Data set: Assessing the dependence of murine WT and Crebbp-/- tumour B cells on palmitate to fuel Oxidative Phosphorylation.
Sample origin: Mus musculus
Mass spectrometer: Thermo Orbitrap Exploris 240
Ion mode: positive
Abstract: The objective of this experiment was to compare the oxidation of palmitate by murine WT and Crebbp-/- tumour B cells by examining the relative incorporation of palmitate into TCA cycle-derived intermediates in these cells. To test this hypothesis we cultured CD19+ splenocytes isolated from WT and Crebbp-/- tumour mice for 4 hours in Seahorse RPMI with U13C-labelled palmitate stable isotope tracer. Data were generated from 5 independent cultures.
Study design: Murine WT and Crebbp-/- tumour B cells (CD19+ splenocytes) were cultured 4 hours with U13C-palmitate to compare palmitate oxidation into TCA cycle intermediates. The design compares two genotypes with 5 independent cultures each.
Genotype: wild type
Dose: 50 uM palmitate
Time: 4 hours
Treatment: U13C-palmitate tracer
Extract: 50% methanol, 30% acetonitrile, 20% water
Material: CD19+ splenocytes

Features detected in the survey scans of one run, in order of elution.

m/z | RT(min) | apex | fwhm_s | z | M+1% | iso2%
101.071 | 5.07 | 2.4e5 | 4 | - | - | -
124.087 | 5.07 | 1.5e5 | 4 | - | - | -
95.061 | 5.08 | 8.0e5 | 9 | - | - | -
87.055 | 5.08 | 7.4e4 | 18 | - | - | -
240.123 | 5.10 | 4.4e4 | 52 | - | - | -
98.071 | 5.13 | 4.6e5 | 4 | - | - | -
101.071 | 5.13 | 2.3e5 | 4 | - | - | -
124.087 | 5.13 | 1.5e5 | 4 | - | - | -
176.128 | 5.13 | 6.5e4 | 17 | - | - | -
189.074 | 5.15 | 4.6e4 | 14 | - | - | -
194.085 | 5.16 | 8.4e5 | 21 | - | - | -
416.185 | 5.16 | 6.7e4 | 13 | - | - | -
138.055 | 5.18 | 1.3e5 | 14 | - | - | -
205.097 | 5.19 | 5.0e5 | 12 | - | - | -
188.071 | 5.19 | 3.3e5 | 12 | - | - | -
343.186 | 5.21 | 5.4e4 | 23 | - | - | -
95.061 | 5.23 | 9.2e5 | 8 | - | - | -
92.071 | 5.23 | 4.6e4 | 49 | - | - | -
98.071 | 5.26 | 7.1e5 | 4 | - | - | -
124.087 | 5.26 | 2.9e5 | 4 | - | - | -
123.055 | 5.26 | 7.2e4 | 66 | - | - | -
97.076 | 5.26 | 7.0e4 | 9 | - | - | -
212.089 | 5.27 | 3.5e5 | 24 | - | - | -
299.258 | 5.27 | 4.7e4 | 74 | - | - | -
224.113 | 5.29 | 8.2e4 | 18 | - | - | -
204.123 | 5.30 | 9.5e5 | 4 | - | - | -
315.159 | 5.30 | 6.9e5 | 202 | - | - | -
382.201 | 5.30 | 4.8e5 | 167 | 1 | 20 | -
206.130 | 5.30 | 3.0e5 | 4 | - | - | -
486.281 | 5.30 | 2.3e5 | 184 | - | - | -
166.975 | 5.30 | 5.7e4 | 45 | - | - | -
149.023 | 5.30 | 5.0e4 | 67 | - | - | -
182.081 | 5.30 | 4.4e4 | 27 | - | - | -
85.076 | 5.32 | 2.5e5 | 4 | - | - | -
166.086 | 5.32 | 6.1e4 | 18 | - | - | -
186.124 | 5.37 | 4.2e5 | 120 | - | - | -
455.181 | 5.40 | 7.6e4 | 11 | - | - | -
515.988 | 5.40 | 4.8e4 | 67 | - | - | -
124.087 | 5.41 | 3.9e5 | 4 | - | - | -
101.071 | 5.41 | 2.4e5 | 4 | - | - | -
244.093 | 5.41 | 1.3e5 | 13 | - | - | -
140.082 | 5.41 | 7.4e4 | 7 | - | - | -
212.137 | 5.41 | 5.4e4 | 25 | - | - | -
95.061 | 5.43 | 8.7e5 | 8 | - | - | -
212.033 | 5.43 | 6.6e4 | 53 | - | - | -
112.051 | 5.44 | 6.4e4 | 12 | - | - | -
212.108 | 5.44 | 6.0e4 | 4 | - | - | -
271.227 | 5.44 | 4.3e4 | 15 | - | - | -
171.108 | 5.47 | 4.8e4 | 34 | - | - | -
276.196 | 5.49 | 2.7e5 | 224 | - | - | -
118.086 | 5.54 | 7.5e5 | 11 | - | - | -
316.162 | 5.54 | 9.7e4 | 63 | - | - | -
127.050 | 5.57 | 1.9e5 | 28 | - | - | -
401.195 | 5.58 | 8.5e4 | 54 | - | - | -
95.061 | 5.60 | 9.5e5 | 18 | - | - | -
204.123 | 5.60 | 3.3e5 | 5 | - | - | -
405.173 | 5.60 | 7.9e4 | 41 | - | - | -
445.667 | 5.60 | 6.6e4 | 31 | - | - | -
174.112 | 5.60 | 4.4e4 | 58 | - | - | -
150.128 | 5.61 | 3.9e5 | 12 | - | - | -
88.076 | 5.61 | 1.9e5 | 19 | - | - | -
329.280 | 5.65 | 5.1e4 | 69 | - | - | -
173.117 | 5.65 | 4.7e4 | 34 | - | - | -
212.076 | 5.65 | 4.5e4 | 13 | - | - | -
186.124 | 5.66 | 5.3e5 | 25 | - | - | -
212.082 | 5.66 | 1.3e5 | 17 | - | - | -
184.097 | 5.66 | 5.0e4 | 66 | - | - | -
103.087 | 5.68 | 2.4e5 | 4 | - | - | -
196.097 | 5.68 | 5.9e4 | 16 | - | - | -
172.110 | 5.68 | 5.9e4 | 76 | - | - | -
326.160 | 5.68 | 5.2e4 | 25 | - | - | -
152.057 | 5.68 | 4.5e4 | 8 | - | - | -
191.111 | 5.69 | 7.2e4 | 33 | - | - | -
169.086 | 5.69 | 4.5e4 | 11 | - | - | -
492.187 | 5.69 | 4.4e4 | 22 | - | - | -
171.117 | 5.71 | 5.8e4 | 15 | - | - | -
295.165 | 5.71 | 4.9e4 | 82 | - | - | -
166.072 | 5.72 | 8.3e5 | 12 | 1 | 7 | -
98.071 | 5.72 | 3.9e5 | 4 | - | - | -
385.197 | 5.72 | 8.5e4 | 64 | - | - | -
198.124 | 5.72 | 7.7e4 | 69 | - | - | -
168.113 | 5.72 | 5.0e4 | 95 | - | - | -
392.288 | 5.72 | 4.8e4 | 47 | - | - | -
175.133 | 5.72 | 4.5e4 | 20 | - | - | -
212.088 | 5.74 | 5.5e5 | 18 | - | - | -
171.149 | 5.74 | 2.9e5 | 810 | - | - | -
80.130 | 5.74 | 1.3e5 | 7 | - | - | -
72.081 | 5.74 | 1.0e5 | 19 | - | - | -
212.052 | 5.74 | 9.4e4 | 24 | - | - | -
188.054 | 5.74 | 7.6e4 | 13 | - | - | -
80.129 | 5.74 | 7.0e4 | 9 | - | - | -
384.213 | 5.74 | 6.1e4 | 45 | - | - | -
439.211 | 5.74 | 5.6e4 | 31 | - | - | -
281.150 | 5.74 | 5.5e4 | 111 | - | - | -
461.139 | 5.74 | 5.4e4 | 50 | - | - | -
330.264 | 5.74 | 5.2e4 | 29 | - | - | -
244.133 | 5.74 | 5.0e4 | 8 | - | - | -
126.133 | 5.75 | 4.4e5 | 12 | - | - | -
422.185 | 5.75 | 1.5e5 | 14 | - | - | -
336.181 | 5.75 | 1.1e5 | 14 | - | - | -
